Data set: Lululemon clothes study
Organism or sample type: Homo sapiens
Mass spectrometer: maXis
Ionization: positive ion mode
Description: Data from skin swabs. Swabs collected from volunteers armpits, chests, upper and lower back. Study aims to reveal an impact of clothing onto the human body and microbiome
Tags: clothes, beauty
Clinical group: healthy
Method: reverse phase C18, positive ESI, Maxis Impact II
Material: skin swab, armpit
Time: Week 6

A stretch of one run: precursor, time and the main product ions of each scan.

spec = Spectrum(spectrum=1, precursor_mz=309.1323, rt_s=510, mz_array=[258.8800, 264.8612, 291.0807, 309.1279], intensity_array=[12, 9, 12, 100])

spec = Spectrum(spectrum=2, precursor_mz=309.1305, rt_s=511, mz_array=[90.9816, 101.0572, 140.9045, 197.0437, 202.8756, 230.8627, 240.8200, 245.2284, 264.1965, 273.8812, 290.8862, 291.1852, 307.2434, 309.1316], intensity_array=[12, 13, 10, 7, 11, 8, 7, 8, 11, 7, 9, 11, 8, 100])

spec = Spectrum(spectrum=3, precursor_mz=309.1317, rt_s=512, mz_array=[117.0879, 140.9752, 242.8544, 272.9522, 291.1508, 309.1315], intensity_array=[12, 17, 15, 16, 10, 100])

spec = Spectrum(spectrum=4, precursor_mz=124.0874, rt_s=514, mz_array=[121.9516, 124.0874], intensity_array=[14, 100])

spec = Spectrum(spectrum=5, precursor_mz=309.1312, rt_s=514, mz_array=[97.0635, 184.8910, 191.1069, 240.9685, 242.8486, 307.2191, 309.1335], intensity_array=[10, 9, 6, 11, 8, 9, 100])

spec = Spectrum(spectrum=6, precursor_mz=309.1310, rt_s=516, mz_array=[99.0770, 155.1049, 155.1793, 252.8270, 306.8768, 309.1302], intensity_array=[3, 12, 14, 16, 10, 100])

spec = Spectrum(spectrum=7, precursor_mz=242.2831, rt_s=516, mz_array=[83.0859, 242.2857], intensity_array=[28, 100])

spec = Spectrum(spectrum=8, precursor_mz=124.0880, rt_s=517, mz_array=[123.0921, 123.9649, 124.0355, 124.0879], intensity_array=[10, 9, 11, 100])

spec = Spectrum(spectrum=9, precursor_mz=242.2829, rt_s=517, mz_array=[151.0961, 242.2843], intensity_array=[4, 100])

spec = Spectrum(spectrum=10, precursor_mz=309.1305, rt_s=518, mz_array=[90.9798, 140.9046, 140.9590, 226.8560, 242.9294, 251.0919, 292.2228, 307.1773, 309.1314], intensity_array=[15, 12, 8, 8, 9, 13, 12, 9, 100])

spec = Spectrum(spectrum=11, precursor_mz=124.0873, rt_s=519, mz_array=[123.0560, 123.0948, 124.0360, 124.0587, 124.0640, 124.0876], intensity_array=[10, 11, 21, 9, 8, 100])

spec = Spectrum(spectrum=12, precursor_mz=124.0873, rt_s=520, mz_array=[123.0910, 123.9742, 124.0407, 124.0869], intensity_array=[20, 11, 14, 100])

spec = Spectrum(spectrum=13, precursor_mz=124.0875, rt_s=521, mz_array=[123.0909, 123.9630, 124.0388, 124.0871], intensity_array=[13, 7, 11, 100])

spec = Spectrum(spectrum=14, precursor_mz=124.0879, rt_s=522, mz_array=[123.0889, 123.5555, 124.0349, 124.0871], intensity_array=[4, 13, 8, 100])

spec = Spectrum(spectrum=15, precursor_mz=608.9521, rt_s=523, mz_array=[81.0312, 100.0487, 115.1091, 157.1179, 173.1145, 173.1581, 208.9164, 220.9705, 229.0085, 231.1932, 273.1632, 300.2361, 366.2691, 415.1754, 424.9384, 427.8169, 442.7364, 446.7093, 457.8221, 485.3369, 507.7006, 600.4295], intensity_array=[63, 61, 51, 47, 39, 44, 39, 36, 75, 100, 41, 44, 41, 34, 41, 42, 44, 39, 51, 42, 39, 44])

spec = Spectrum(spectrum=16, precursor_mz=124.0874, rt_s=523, mz_array=[123.0928, 123.9743, 124.0387, 124.0885, 124.1463], intensity_array=[19, 18, 11, 100, 17])

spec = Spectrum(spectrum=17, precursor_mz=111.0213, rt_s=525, mz_array=[88.0030, 97.0123], intensity_array=[73, 100])

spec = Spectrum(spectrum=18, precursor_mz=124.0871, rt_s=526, mz_array=[123.0732, 123.0904, 123.8322, 124.0290, 124.0539, 124.0868], intensity_array=[8, 13, 9, 12, 10, 100])

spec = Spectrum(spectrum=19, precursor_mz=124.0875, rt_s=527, mz_array=[123.0901, 124.0371, 124.0863], intensity_array=[23, 4, 100])

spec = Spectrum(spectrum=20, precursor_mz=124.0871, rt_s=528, mz_array=[123.0887, 123.1616, 123.8964, 124.0361, 124.0620, 124.0867, 124.1160], intensity_array=[6, 8, 12, 8, 15, 100, 12])

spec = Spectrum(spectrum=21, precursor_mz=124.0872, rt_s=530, mz_array=[84.0816, 124.0874], intensity_array=[9, 100])

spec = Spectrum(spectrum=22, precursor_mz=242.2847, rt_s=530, mz_array=[181.0954], intensity_array=[100])

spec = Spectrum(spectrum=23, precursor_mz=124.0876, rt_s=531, mz_array=[99.8629, 124.0862], intensity_array=[8, 100])

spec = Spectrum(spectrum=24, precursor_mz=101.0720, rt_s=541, mz_array=[82.9369, 101.0719], intensity_array=[14, 100])

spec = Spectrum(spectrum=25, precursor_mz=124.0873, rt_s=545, mz_array=[93.9573, 124.0869], intensity_array=[5, 100])

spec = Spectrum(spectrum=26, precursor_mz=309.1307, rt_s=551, mz_array=[80.9506, 137.1338, 138.9166, 162.9043, 283.1739, 290.8220, 290.8458, 295.1169, 306.7866, 309.1312], intensity_array=[4, 7, 4, 4, 5, 4, 13, 3, 3, 100])

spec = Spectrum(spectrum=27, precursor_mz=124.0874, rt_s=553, mz_array=[123.0888, 124.0356, 124.0870, 124.4339], intensity_array=[7, 11, 100, 3])

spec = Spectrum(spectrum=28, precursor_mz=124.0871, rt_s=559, mz_array=[96.0611, 124.0866], intensity_array=[4, 100])

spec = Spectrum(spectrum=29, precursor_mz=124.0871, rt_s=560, mz_array=[123.0908, 123.1260, 123.9649, 124.0359, 124.0864, 124.1512], intensity_array=[13, 5, 13, 4, 100, 5])

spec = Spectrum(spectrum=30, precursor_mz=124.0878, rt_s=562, mz_array=[105.9553, 124.0870], intensity_array=[5, 100])

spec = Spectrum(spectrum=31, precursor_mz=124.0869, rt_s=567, mz_array=[93.9549, 124.0864], intensity_array=[6, 100])

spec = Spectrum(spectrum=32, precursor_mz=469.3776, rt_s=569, mz_array=[82.9438, 133.0889, 162.8980, 201.0998, 206.8850, 237.0047, 237.1120, 284.8163, 287.1724, 298.8590, 299.9651, 336.8388, 352.8544, 422.3575, 424.8619, 466.6736, 467.5302, 467.8704, 469.3766], intensity_array=[13, 7, 13, 13, 6, 15, 13, 14, 27, 13, 11, 18, 11, 11, 7, 5, 13, 5, 100])

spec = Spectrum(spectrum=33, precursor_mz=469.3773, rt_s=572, mz_array=[284.8028, 287.1756, 300.8729, 398.8220, 469.3732], intensity_array=[19, 14, 17, 7, 100])

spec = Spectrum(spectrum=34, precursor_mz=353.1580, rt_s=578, mz_array=[115.1431, 127.0366, 129.0512, 141.0903, 158.9494, 183.0624, 187.0011, 189.1668, 203.0331, 218.9164, 226.9450, 259.9039, 279.1612, 284.9203, 294.0993, 335.2796, 351.2138, 351.2548], intensity_array=[64, 43, 60, 49, 47, 100, 64, 47, 51, 57, 68, 13, 38, 57, 45, 28, 38, 49])

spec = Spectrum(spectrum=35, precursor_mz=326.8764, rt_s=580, mz_array=[82.9419, 90.9765, 90.9999, 138.9037, 158.9651, 159.9628, 190.9128, 233.9029, 257.0479, 286.1114, 287.1330, 309.2166, 325.2405], intensity_array=[17, 19, 15, 20, 100, 15, 18, 16, 13, 24, 9, 14, 19])

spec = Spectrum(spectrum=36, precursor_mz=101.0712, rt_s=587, mz_array=[101.0710], intensity_array=[100])

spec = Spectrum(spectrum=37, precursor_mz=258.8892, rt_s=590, mz_array=[90.9429, 90.9768, 91.9827, 183.0972, 190.9044, 199.0993, 240.9293, 257.1434], intensity_array=[23, 100, 27, 29, 20, 30, 14, 18])

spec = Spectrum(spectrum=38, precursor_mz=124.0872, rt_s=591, mz_array=[123.0084, 123.0890, 124.0354, 124.0869, 124.1115, 124.1286], intensity_array=[7, 12, 6, 100, 6, 4])

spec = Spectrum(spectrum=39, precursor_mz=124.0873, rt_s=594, mz_array=[107.0668, 124.0876], intensity_array=[9, 100])

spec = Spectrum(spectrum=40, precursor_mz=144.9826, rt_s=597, mz_array=[103.9581, 105.9571, 109.0064, 116.8976, 121.9669, 144.9809], intensity_array=[18, 13, 5, 5, 99, 100])
